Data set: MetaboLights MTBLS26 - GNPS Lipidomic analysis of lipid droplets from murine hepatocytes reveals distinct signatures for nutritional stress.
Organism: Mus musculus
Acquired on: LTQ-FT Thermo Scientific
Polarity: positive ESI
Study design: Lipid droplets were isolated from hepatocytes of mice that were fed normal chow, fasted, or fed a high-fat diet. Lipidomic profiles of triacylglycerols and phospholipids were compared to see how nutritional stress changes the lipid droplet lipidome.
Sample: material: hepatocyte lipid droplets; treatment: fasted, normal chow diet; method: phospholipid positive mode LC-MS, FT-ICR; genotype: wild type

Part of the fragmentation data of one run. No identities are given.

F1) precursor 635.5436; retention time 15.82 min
287.1004: 43
313.1898: 140
314.2147: 51
337.2215: 117
338.2941: 58
339.2346: 90
340.2440: 44
599.4107: 140
600.4284: 249
617.4200: 593
618.4479: 1000

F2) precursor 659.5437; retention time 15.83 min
293.2015: 135
294.2094: 159
311.2197: 211
312.1908: 263
313.1930: 1000
314.2218: 878
385.1493: 83
386.1223: 96
624.3448: 131
642.4135: 748

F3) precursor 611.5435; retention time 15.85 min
221.0695: 45
222.0145: 85
313.1678: 377
314.1579: 122
337.2964: 63
338.2452: 167
354.9963: 554
356.0963: 1000
371.8785: 109
576.6224: 443
593.6104: 214
594.3437: 168

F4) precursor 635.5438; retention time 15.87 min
313.2365: 118
314.2439: 92
337.1189: 49
338.2153: 64
339.2917: 45
340.2280: 58
600.4399: 260
618.4202: 1000

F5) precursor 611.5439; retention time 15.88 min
264.3013: 80
267.0810: 57
313.2133: 693
314.2076: 777
337.1576: 449
338.1837: 524
339.2804: 68
340.2832: 49
355.0216: 472
355.9647: 764
370.7173: 43
575.8188: 122
576.3847: 1000
579.5130: 61
593.2079: 45
594.1894: 631
594.8561: 45

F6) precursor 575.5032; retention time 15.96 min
135.1192: 166
147.1166: 125
149.0935: 185
163.1380: 184
175.1348: 173
189.1546: 105
237.1554: 130
239.0475: 168
245.1893: 342
263.1816: 694
265.1745: 214
301.2130: 101
313.2185: 958
319.2213: 1000
335.2971: 94
339.2389: 113
483.4134: 104
501.4024: 262

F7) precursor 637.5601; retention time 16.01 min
314.2902: 41
337.2510: 125
338.2130: 130
339.2045: 57
340.2062: 93
602.4267: 1000
619.5862: 65
620.4177: 615

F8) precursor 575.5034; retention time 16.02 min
135.1078: 97
147.1893: 85
149.1322: 138
161.1041: 130
163.1154: 179
175.1313: 176
177.1532: 92
189.0903: 86
237.1959: 135
239.1636: 244
245.2034: 347
263.1908: 682
265.1854: 150
313.2246: 785
319.2228: 1000
335.1930: 84
339.2192: 124
501.3907: 267

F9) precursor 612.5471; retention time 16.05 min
264.1250: 43
312.2261: 46
313.2673: 315
314.2377: 482
315.1998: 257
337.2184: 129
338.1941: 267
339.2331: 211
354.9261: 43
357.0735: 83
451.3820: 85
576.4153: 146
577.4445: 1000
594.1725: 69
595.2310: 436

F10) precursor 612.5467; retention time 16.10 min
221.1919: 50
313.2793: 411
314.2324: 585
315.2043: 312
337.1806: 157
338.2034: 309
339.1839: 226
341.2343: 52
355.0251: 167
356.0254: 67
357.0870: 197
451.4010: 92
576.4465: 592
577.4319: 1000
594.2770: 215
595.2293: 465

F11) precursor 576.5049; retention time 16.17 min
135.1134: 142
161.1239: 151
163.1075: 228
175.1194: 154
177.0818: 147
237.1721: 129
239.0830: 195
245.1777: 371
246.2107: 171
263.1936: 729
264.1668: 268
265.1902: 183
313.2180: 787
314.2250: 400
319.1937: 1000
320.1969: 510
501.4164: 183
502.3873: 192

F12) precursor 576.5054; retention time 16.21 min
135.0823: 166
147.1741: 172
149.1081: 215
161.1125: 187
163.0582: 226
175.1010: 226
237.1308: 155
239.0953: 209
245.1887: 334
246.1936: 217
263.1794: 648
264.2058: 357
265.1492: 163
313.2342: 665
314.2148: 511
319.2267: 1000
320.2168: 556
502.4341: 208

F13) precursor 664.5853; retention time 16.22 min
552.1153: 116
601.6210: 175
608.1891: 1000
608.7487: 58
619.4727: 56
647.6417: 44

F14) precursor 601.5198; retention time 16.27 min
149.1214: 241
161.1045: 133
163.1395: 213
175.1236: 141
177.0667: 111
245.1307: 322
247.1916: 135
263.2096: 624
265.1899: 720
301.3298: 140
319.1942: 1000
321.1814: 189
337.2017: 274
339.2555: 680
509.4236: 332
527.3865: 808
545.3992: 559
583.4018: 215

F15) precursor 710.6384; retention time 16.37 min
311.2950: 226
313.3042: 123
365.3269: 713
385.2893: 115
411.3063: 508
413.3715: 131
437.2721: 1000
439.3259: 255
465.4547: 152
467.2883: 251
493.2373: 263
521.4649: 223
549.4702: 139
575.6049: 164
577.4998: 520
665.2396: 738
675.4371: 332
693.5316: 706

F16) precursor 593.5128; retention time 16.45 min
239.0958: 56
245.1884: 136
257.1717: 81
263.1509: 178
311.2260: 75
313.1801: 734
319.2794: 53
337.2103: 725
339.2849: 63
353.2561: 47
501.4010: 155
575.4041: 1000

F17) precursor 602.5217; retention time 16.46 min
163.1253: 245
175.1526: 241
245.1984: 525
247.2393: 273
263.1888: 767
264.2040: 334
265.2022: 933
266.1921: 373
319.2075: 946
320.2199: 595
337.1927: 261
339.2463: 616
340.2491: 407
510.4052: 340
527.3854: 546
528.4220: 1000
545.4634: 535
546.5224: 708

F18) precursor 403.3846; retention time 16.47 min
111.1002: 161
137.1131: 302
174.2238: 75
233.2253: 153
235.1352: 73
249.0556: 126
277.1843: 296
287.2620: 117
305.3025: 696
311.2395: 629
320.1449: 89
321.2264: 149
329.2591: 151
361.3174: 118
385.3048: 1000

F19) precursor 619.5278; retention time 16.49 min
337.2173: 43
509.3822: 57
527.4261: 391
545.3964: 257
583.4395: 55
601.4518: 1000

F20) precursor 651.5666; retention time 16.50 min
171.1551: 323
185.2104: 341
187.2208: 258
197.1377: 296
213.1298: 278
227.1823: 268
295.3304: 462
313.3066: 967
315.3168: 277
337.2757: 270
339.3533: 1000
341.2229: 269
367.3410: 297
369.3179: 504
559.6295: 370
577.5776: 657
595.4898: 546
634.5890: 441

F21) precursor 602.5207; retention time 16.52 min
149.1102: 248
163.1295: 252
245.1377: 412
247.1998: 229
263.2153: 704
264.1749: 294
265.1888: 832
266.2096: 403
319.2040: 1000
320.2452: 451
337.1994: 266
339.2524: 679
340.2936: 378
510.5085: 270
527.4631: 535
528.4615: 671
545.4901: 392
546.4636: 682

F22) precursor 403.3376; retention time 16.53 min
109.1332: 56
123.1521: 152
151.1681: 158
199.0510: 69
209.1330: 70
213.0522: 74
219.2791: 116
249.2843: 115
263.1459: 93
277.2695: 227
291.3646: 230
305.1158: 151
311.2168: 206
319.2889: 132
329.1892: 283
333.1805: 99
347.4191: 60
385.3780: 1000

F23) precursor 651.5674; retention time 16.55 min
169.1968: 260
183.2270: 258
197.1961: 299
199.1868: 387
211.1570: 448
227.2292: 268
265.3088: 497
295.1371: 444
313.2672: 749
339.2805: 1000
341.2549: 730
365.2818: 289
369.3810: 548
559.5739: 527
574.3919: 248
577.3610: 223
633.7039: 297
634.5101: 407

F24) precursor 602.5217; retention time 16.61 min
149.1115: 285
163.1332: 234
245.1760: 387
247.2203: 320
263.1837: 675
264.1424: 303
265.1928: 709
266.1886: 406
319.2246: 1000
320.2156: 612
337.2031: 225
339.2349: 634
340.2280: 506
510.4053: 374
527.4412: 371
528.4409: 758
545.3748: 300
546.3889: 724

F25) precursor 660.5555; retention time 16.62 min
287.2995: 131
313.2113: 573
339.2318: 624
361.1743: 111
387.2432: 48
625.4818: 274
643.3801: 1000

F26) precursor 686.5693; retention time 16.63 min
341.0046: 222
341.9837: 115
343.0794: 250
355.0114: 113
356.0024: 64
356.9868: 157
428.8694: 364
429.4618: 41
429.9950: 292
430.9479: 1000

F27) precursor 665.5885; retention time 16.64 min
327.1710: 291
339.4016: 119
353.3680: 581
367.2281: 129
369.3212: 131
370.3636: 42
383.2361: 970
387.0369: 119
409.2128: 1000
441.2173: 144
553.2756: 463
602.0909: 51
602.6875: 130
609.3558: 405
620.3958: 98
621.5381: 172
647.5422: 193
648.5992: 540

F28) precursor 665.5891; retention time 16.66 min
327.2313: 311
337.1395: 48
339.2823: 154
353.2721: 290
368.1422: 59
370.2278: 71
383.2701: 545
409.4719: 340
478.1378: 130
490.8552: 57
553.4562: 68
602.3072: 448
608.5800: 65
609.5858: 105
647.5660: 377
648.5107: 1000
649.1166: 89

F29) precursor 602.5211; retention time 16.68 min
163.1167: 252
245.1771: 372
247.2127: 272
263.1895: 721
264.2383: 252
265.2038: 767
266.1642: 293
319.2089: 1000
320.1994: 396
337.2472: 271
339.2427: 613
340.2789: 355
509.3994: 198
510.4055: 286
527.3912: 515
528.4229: 634
545.4630: 402
546.4454: 562

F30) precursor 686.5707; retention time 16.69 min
221.0415: 44
339.2049: 138
341.0485: 336
341.9361: 116
342.9521: 256
354.9892: 126
355.9667: 61
356.9850: 149
428.9377: 447
429.9836: 314
430.9457: 1000
651.4598: 44
669.4105: 191

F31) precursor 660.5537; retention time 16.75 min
287.1576: 72
295.2729: 67
313.2139: 1000
339.2197: 413
341.3329: 40
387.3501: 128
625.4337: 198
643.3932: 814

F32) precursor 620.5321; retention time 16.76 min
510.4123: 45
527.4420: 67
528.4220: 350
546.4172: 234
584.4331: 61
601.5544: 84
602.4457: 1000

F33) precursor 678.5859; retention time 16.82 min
211.0909: 55
337.2251: 79
339.2872: 622
340.1696: 177
342.1829: 175
352.3636: 53
357.2727: 65
384.0376: 120
398.0909: 51
446.6808: 129
481.3994: 114
531.3162: 88
571.0909: 49
594.1403: 83
618.1704: 394
631.8696: 161
660.6422: 224
661.5195: 1000

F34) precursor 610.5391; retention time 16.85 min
263.1388: 61
313.2232: 1000
330.9652: 41
337.1834: 586
575.4205: 753
593.2358: 318

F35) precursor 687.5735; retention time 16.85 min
222.0342: 42
267.0352: 48
268.0082: 40
333.1821: 86
341.1163: 265
342.0586: 260
342.9688: 259
343.9255: 187
355.0487: 99
355.9449: 165
357.0979: 179
358.0951: 204
428.9770: 308
429.9604: 660
430.9541: 915
431.9428: 1000
446.9161: 73
670.4683: 75

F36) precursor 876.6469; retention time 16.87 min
329.3705: 160
407.0826: 197
493.9255: 130
521.5496: 282
548.6246: 823
550.3680: 522
566.4026: 1000
568.5501: 358
575.4426: 142
577.5198: 884
578.5929: 151
589.5704: 129
593.4592: 230
601.4986: 192
603.0925: 414
603.6619: 316
817.7399: 269
858.9250: 346

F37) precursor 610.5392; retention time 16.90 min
263.1710: 63
313.2168: 1000
337.2153: 516
575.4172: 752
593.2781: 283

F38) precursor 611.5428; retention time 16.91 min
171.1329: 89
267.3180: 44
281.3520: 124
310.3081: 63
313.3201: 482
317.3138: 103
338.1577: 310
339.0805: 142
355.0359: 844
356.1053: 748
371.6882: 72
490.1125: 430
494.3591: 180
565.3476: 281
576.7285: 1000
593.7484: 496

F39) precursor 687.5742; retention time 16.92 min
268.9834: 75
293.2023: 69
311.1874: 62
312.1883: 118
339.3343: 118
340.3109: 135
341.1556: 720
342.1843: 542
342.9397: 292
343.9995: 246
356.0178: 143
357.0317: 214
358.0203: 144
428.9938: 274
429.9875: 764
431.0356: 827
431.9713: 1000
670.4714: 426

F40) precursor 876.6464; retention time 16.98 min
269.2919: 140
332.1783: 123
548.5906: 606
550.2136: 417
566.5846: 514
568.2557: 211
575.4535: 118
576.2677: 314
577.4203: 1000
578.6001: 324
579.5650: 217
601.5311: 178
602.4485: 406
603.6470: 373
604.3782: 164
663.8408: 120
858.6226: 595
859.5256: 646

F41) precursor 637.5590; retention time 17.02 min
337.2406: 247
338.2625: 148
339.2499: 245
340.2536: 139
601.4866: 500
602.4663: 1000
619.4667: 478
620.4611: 791

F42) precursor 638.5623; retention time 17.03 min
337.2258: 124
338.2816: 163
339.2568: 155
340.2755: 118
602.4681: 1000
603.4742: 277
620.4012: 828
621.2975: 244

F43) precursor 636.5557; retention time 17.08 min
337.2326: 272
339.2328: 275
601.4266: 1000
619.4014: 842

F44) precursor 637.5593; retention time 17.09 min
337.2106: 113
338.1952: 107
339.1714: 128
340.2073: 148
602.4788: 1000
620.3531: 801

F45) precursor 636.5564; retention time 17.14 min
337.2148: 251
339.2232: 248
601.4675: 1000
619.3887: 832

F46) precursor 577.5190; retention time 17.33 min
135.1289: 103
137.1427: 54
149.1253: 146
151.1534: 85
163.1216: 72
165.0976: 94
239.0811: 339
247.1704: 270
265.1932: 1000
313.1880: 314
321.2947: 113
503.3856: 126

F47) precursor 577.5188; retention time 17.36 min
135.1139: 89
149.1194: 99
163.1282: 50
165.1870: 48
239.0632: 259
265.1758: 1000
313.1745: 232
321.2285: 149
503.3977: 124

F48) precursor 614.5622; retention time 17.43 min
250.2535: 386
265.3245: 149
313.1902: 363
314.3216: 634
333.0000: 57
339.4115: 123
341.3482: 905
359.3636: 60
453.4959: 114
481.3763: 366
522.4031: 146
558.3287: 181
579.4075: 448
584.6491: 276
596.5944: 438
597.2617: 1000

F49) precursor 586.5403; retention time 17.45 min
262.3195: 118
264.2093: 1000
347.7662: 140
364.0909: 74
364.6549: 794
374.1818: 52
460.3636: 73

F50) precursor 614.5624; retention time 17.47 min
313.2287: 174
314.3604: 534
315.2733: 239
339.3722: 201
340.2895: 326
341.2668: 734
439.3915: 89
453.4019: 238
579.5322: 1000
584.3134: 43
595.8544: 51
596.6252: 438
597.3549: 868

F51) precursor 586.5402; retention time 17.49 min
264.2224: 1000
300.1818: 49
314.3636: 45
344.9890: 222
364.3404: 403
539.9146: 214
568.4545: 45

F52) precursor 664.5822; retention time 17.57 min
334.2247: 60
337.2539: 143
339.3557: 59
341.2727: 162
343.2692: 103
363.3654: 52
365.3469: 106
389.4111: 63
552.5153: 65
567.4131: 56
608.2501: 765
629.5499: 1000
647.3624: 987

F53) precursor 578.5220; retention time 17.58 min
135.0899: 125
137.1064: 67
149.1229: 120
151.0993: 104
163.1155: 69
165.1337: 107
239.0282: 330
240.0946: 139
247.2197: 322
248.2066: 116
265.1743: 1000
266.1759: 515
313.2303: 251
314.2778: 169
321.2394: 127
322.3532: 83
503.4261: 78
504.5323: 98

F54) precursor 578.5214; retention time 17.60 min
135.1231: 109
137.1315: 61
149.1258: 121
151.1496: 76
163.1090: 55
165.1392: 97
239.0331: 332
240.0475: 102
247.1846: 268
248.1964: 123
265.2236: 1000
266.1848: 503
313.2406: 255
314.2533: 151
321.2283: 121
322.2305: 74
503.4044: 65
504.4072: 91

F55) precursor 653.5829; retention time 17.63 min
185.1634: 150
269.2513: 167
287.3289: 158
313.2793: 309
315.2672: 173
339.3424: 345
341.2759: 333
355.3388: 275
356.3446: 254
367.3420: 1000
369.3596: 152
371.2558: 215
379.1472: 371
380.1007: 881
561.6028: 173
576.5249: 321
597.5856: 204
635.5736: 171

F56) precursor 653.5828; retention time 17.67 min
171.2225: 154
201.1075: 151
269.3123: 170
287.1373: 175
297.3037: 123
313.3034: 403
315.3010: 125
339.3239: 349
341.3133: 263
355.2188: 654
356.3002: 843
367.3653: 913
369.3102: 159
371.2767: 187
379.2093: 786
380.2605: 1000
576.4672: 662
579.5807: 164

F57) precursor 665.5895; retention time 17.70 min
337.2451: 117
338.3208: 126
367.1705: 56
368.3341: 210
629.8539: 50
630.4768: 1000
647.6848: 73
648.4815: 867

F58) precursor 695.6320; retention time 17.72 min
181.0909: 51
269.3281: 160
355.2266: 130
370.4133: 113
660.6591: 786
678.5630: 1000

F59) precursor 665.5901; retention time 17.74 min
337.2099: 101
338.2098: 88
367.3170: 75
368.3482: 70
629.6982: 50
630.4738: 1000
648.4655: 889

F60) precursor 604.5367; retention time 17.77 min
149.1254: 127
163.1278: 73
177.1203: 48
247.2027: 290
248.1947: 110
263.1825: 97
264.2085: 52
265.1845: 1000
266.1980: 365
319.2084: 91
320.2456: 52
321.2231: 133
322.2147: 68
339.2027: 302
340.2921: 153
341.2547: 90
529.4433: 123
530.4764: 158
